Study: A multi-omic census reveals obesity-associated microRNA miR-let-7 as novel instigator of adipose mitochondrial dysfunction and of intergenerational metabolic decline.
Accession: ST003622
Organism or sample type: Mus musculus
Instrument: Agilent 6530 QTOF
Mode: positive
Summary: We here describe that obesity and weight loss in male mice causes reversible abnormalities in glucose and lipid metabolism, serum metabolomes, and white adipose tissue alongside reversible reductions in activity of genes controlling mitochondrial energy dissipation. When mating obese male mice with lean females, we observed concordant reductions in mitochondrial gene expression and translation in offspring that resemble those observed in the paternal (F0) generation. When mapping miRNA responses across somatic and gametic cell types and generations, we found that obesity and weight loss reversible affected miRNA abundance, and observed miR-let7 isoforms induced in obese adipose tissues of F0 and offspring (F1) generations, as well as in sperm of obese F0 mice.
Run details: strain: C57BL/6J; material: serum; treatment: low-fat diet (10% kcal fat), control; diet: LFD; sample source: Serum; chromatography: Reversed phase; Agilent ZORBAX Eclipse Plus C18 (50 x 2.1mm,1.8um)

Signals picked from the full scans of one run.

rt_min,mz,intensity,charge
3.98,207.984,7.3e2,-
3.99,710.076,2.6e3,-
3.99,710.357,1.7e3,-
3.99,406.203,1.4e3,-
3.99,127.073,7.8e2,-
3.99,827.750,7.7e2,3
3.99,206.045,3.2e3,1
3.99,242.011,1.7e3,-
3.99,316.197,1.5e3,-
3.99,539.183,1.4e3,-
3.99,993.509,8.9e2,-
4.00,223.116,3.3e3,-
4.00,129.056,2.5e3,-
4.00,585.794,2.9e3,-
4.00,321.152,2.7e3,1
4.00,535.234,1.1e3,-
4.00,98.982,8.0e2,-
4.00,149.989,7.2e2,-
4.01,235.116,1.8e3,-
4.01,103.040,1.8e3,-
4.01,249.060,7.0e2,-
4.02,313.066,2.7e3,-
4.02,786.161,1.8e3,1
4.02,305.023,2.8e3,-
4.02,511.133,1.7e3,-
4.02,494.239,1.6e3,-
4.02,464.109,1.1e3,-
4.02,652.224,8.1e2,-
4.03,443.239,3.7e3,-
4.03,160.091,3.3e3,-
4.03,740.355,3.0e3,2
4.03,493.911,2.1e3,-
4.03,208.106,1.5e3,-
4.03,543.254,1.2e3,-
4.03,77.039,7.2e2,-
4.03,189.185,3.5e3,-
4.03,1013.443,1.6e3,-
4.03,541.236,9.4e2,1
4.03,551.155,8.6e2,-
4.04,428.249,1.6e3,-
4.04,937.867,7.2e2,-
4.04,449.964,2.8e3,2
4.04,450.215,2.3e3,-
4.04,459.701,2.2e3,-
4.04,661.327,1.2e3,-
4.04,936.867,1.2e3,2
4.04,1048.398,1.2e3,-
4.04,617.257,1.2e3,-
4.04,574.296,9.6e2,-
4.04,924.878,9.1e2,2
4.04,1013.946,8.2e2,-
4.05,463.445,4.0e3,2
4.05,606.942,3.3e3,3
4.05,276.177,2.8e3,-
4.05,455.956,2.8e3,2
4.05,456.205,2.3e3,-
4.05,612.599,2.1e3,3
4.05,459.450,1.8e3,-
4.05,920.903,1.5e3,2
4.05,284.133,1.3e3,-
4.05,593.615,9.7e2,-
4.05,923.378,8.8e2,-
4.05,928.887,8.3e2,-
4.05,844.314,3.9e3,1
4.05,866.293,1.6e3,-
4.06,487.156,4.0e3,1
4.06,847.366,1.2e3,-
4.06,552.616,8.5e2,-
4.07,230.062,1.7e3,-
4.07,445.254,1.3e3,-
4.07,349.150,1.1e3,-
4.07,61.039,9.9e2,-
4.07,136.052,7.0e2,-
4.08,283.127,2.2e3,-
4.08,385.219,1.6e3,-
4.08,363.022,1.3e3,-
4.08,613.269,1.2e3,-
4.08,163.038,1.1e3,-
4.08,154.969,1.1e3,-
4.08,231.169,9.4e2,-
4.08,561.231,7.8e2,-
4.08,299.091,7.0e2,-
4.08,368.190,3.9e3,-
4.08,341.044,3.3e3,-
4.08,416.214,2.3e3,-
4.08,338.178,1.2e3,-
4.08,360.161,9.5e2,-
4.08,178.122,9.5e2,-
4.09,118.086,3.9e3,-
4.09,687.413,3.6e3,1
4.09,421.169,2.5e3,-
4.09,601.536,1.4e3,-
4.09,641.279,7.3e2,-
4.09,225.109,7.0e2,-
4.09,916.283,3.6e3,2
4.09,908.290,1.5e3,2
4.09,125.096,1.4e3,-
4.09,194.120,7.4e2,-
4.10,143.106,4.1e3,-
4.10,611.192,3.2e3,3
